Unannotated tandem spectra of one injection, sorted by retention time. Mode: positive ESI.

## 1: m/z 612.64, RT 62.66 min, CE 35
• 327.0527=14
• 366.3419=9
• 401.1512=8
• 412.1782=12
• 427.5156=12
• 431.1876=59
• 434.3029=38
• 441.2518=8
• 468.0887=17
• 513.8446=34
• 522.2881=37
• 548.6879=9
• 550.3049=19
• 551.3918=15
• 552.8459=10
• 574.3441=20
• 594.2731=100
• 595.5674=58

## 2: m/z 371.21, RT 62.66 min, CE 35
• 129.0490=3
• 189.0891=2
• 241.1364=5
• 249.0752=3
• 257.9683=2
• 281.0999=65
• 290.0908=5
• 296.9546=4
• 308.7172=2
• 309.3192=6
• 324.7897=2
• 325.3924=4
• 326.7339=2
• 335.2046=19
• 347.1132=2
• 351.0195=2
• 353.1459=100
• 353.7696=2

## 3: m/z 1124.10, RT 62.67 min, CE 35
• 415.1789=13
• 469.3140=23
• 494.8781=9
• 699.1533=42
• 711.7340=29
• 814.7880=100
• 972.8959=25
• 1052.7778=13
• 1106.6565=27

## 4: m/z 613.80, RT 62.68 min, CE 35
• 449.2822=33
• 528.5217=22
• 578.0095=48
• 595.2169=100

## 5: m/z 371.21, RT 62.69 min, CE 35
• 172.8598=2
• 195.2035=2
• 203.1556=3
• 209.0376=4
• 212.9535=4
• 233.8698=2
• 237.2412=2
• 255.1835=5
• 256.9776=2
• 258.9619=3
• 263.2641=4
• 281.0557=72
• 281.7801=8
• 283.9167=2
• 287.1439=3
• 289.0251=2
• 297.2285=3
• 301.1422=5
• 311.2874=5
• 315.1995=2
• 316.8186=2
• 325.3416=5
• 327.3303=4
• 328.2586=2
• 335.1132=13
• 341.0324=2
• 342.8931=4
• 353.2151=100

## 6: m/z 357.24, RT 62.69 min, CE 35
• 161.0023=3
• 185.0225=5
• 217.1529=3
• 243.1193=3
• 253.1564=4
• 256.1047=3
• 263.2189=3
• 267.2082=3
• 299.1577=2
• 315.8336=3
• 321.3590=8
• 339.2040=100
• 340.4139=4

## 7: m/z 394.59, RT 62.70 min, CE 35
• 152.0618=3
• 169.0125=9
• 184.8538=2
• 193.2488=5
• 213.0752=10
• 214.2415=10
• 224.2245=2
• 225.2171=8
• 235.8411=3
• 240.1008=11
• 253.2679=16
• 263.0075=7
• 266.1004=3
• 297.3363=7
• 298.3590=4
• 301.3004=6
• 304.0202=8
• 304.9149=9
• 307.2524=4
• 312.9063=24
• 319.2352=15
• 325.2196=4
• 333.1780=9
• 335.3424=4
• 341.1673=29
• 348.1129=18
• 350.3250=8
• 351.2826=5
• 353.2962=11
• 364.2288=2
• 366.0665=3
• 367.2677=5
• 376.2181=90
• 377.4026=100
• 380.2448=10
• 386.1896=6

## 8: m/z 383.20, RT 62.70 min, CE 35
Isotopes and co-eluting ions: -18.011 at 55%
• 132.9385=3
• 176.9980=3
• 178.9815=7
• 181.1091=3
• 188.1541=3
• 199.1137=4
• 207.1741=3
• 233.1459=3
• 235.2512=3
• 237.0338=4
• 239.1589=9
• 241.0320=4
• 249.1741=7
• 255.1844=5
• 281.1915=4
• 283.1809=8
• 292.8744=19
• 295.1638=17
• 296.2125=4
• 297.1962=16
• 309.3088=5
• 316.8122=2
• 321.3088=5
• 323.2972=10
• 327.0422=8
• 337.2381=3
• 339.3219=11
• 340.8452=3
• 341.8611=9
• 347.3570=5
• 348.3741=5
• 351.3949=4
• 355.1814=4
• 364.4101=14
• 365.2205=100
• 366.9930=3

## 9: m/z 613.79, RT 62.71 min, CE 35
• 201.1375=29
• 280.9816=15
• 282.1646=36
• 295.3303=24
• 307.1836=11
• 309.3842=12
• 318.0562=30
• 341.2723=65
• 342.0916=16
• 351.3931=16
• 352.3471=66
• 369.3839=29
• 397.1220=12
• 420.4951=56
• 425.0117=8
• 432.9909=48
• 437.2668=24
• 482.4956=23
• 487.2729=8
• 494.4952=30
• 500.2764=32
• 512.4150=32
• 516.9262=10
• 523.7842=50
• 553.0488=10
• 559.6636=21
• 568.3130=11
• 569.3008=42
• 573.9943=61
• 577.6977=27
• 580.2592=20
• 583.5786=25
• 593.0288=19
• 595.0947=100
• 596.4799=96
• 597.6917=38

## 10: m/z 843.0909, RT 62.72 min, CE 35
• 297.1322=16
• 485.3226=18
• 534.2716=11
• 557.4497=14
• 607.9346=10
• 638.2526=20
• 655.2795=25
• 663.7062=9
• 673.5106=15
• 675.5665=12
• 685.5500=26
• 717.5956=13
• 734.3130=38
• 765.5432=27
• 782.4011=8
• 796.2633=28
• 798.7824=9
• 810.7847=100
• 825.5999=53

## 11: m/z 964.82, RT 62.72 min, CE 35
• 560.6381=59
• 626.2119=23
• 678.0427=21
• 745.6264=20
• 784.1042=53
• 793.0206=100
• 802.0257=42

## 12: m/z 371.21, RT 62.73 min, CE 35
• 198.0961=5
• 213.2519=3
• 221.2466=2
• 228.0331=2
• 238.9907=3
• 257.1601=2
• 281.2127=47
• 295.1136=2
• 305.0274=6
• 313.3088=2
• 315.1772=3
• 317.2903=3
• 325.3798=5
• 326.0409=3
• 326.9980=2
• 328.0023=2
• 335.1192=13
• 340.4210=2
• 353.2663=100
• 354.2941=3
• 355.2261=5
• 359.4426=2
• 361.7937=4

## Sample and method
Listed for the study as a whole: food metagenome, blank sample
MS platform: LTQ-FT (Thermo Fisher Scientific)
Run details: organism: food metagenome; food: Honey
Dataset: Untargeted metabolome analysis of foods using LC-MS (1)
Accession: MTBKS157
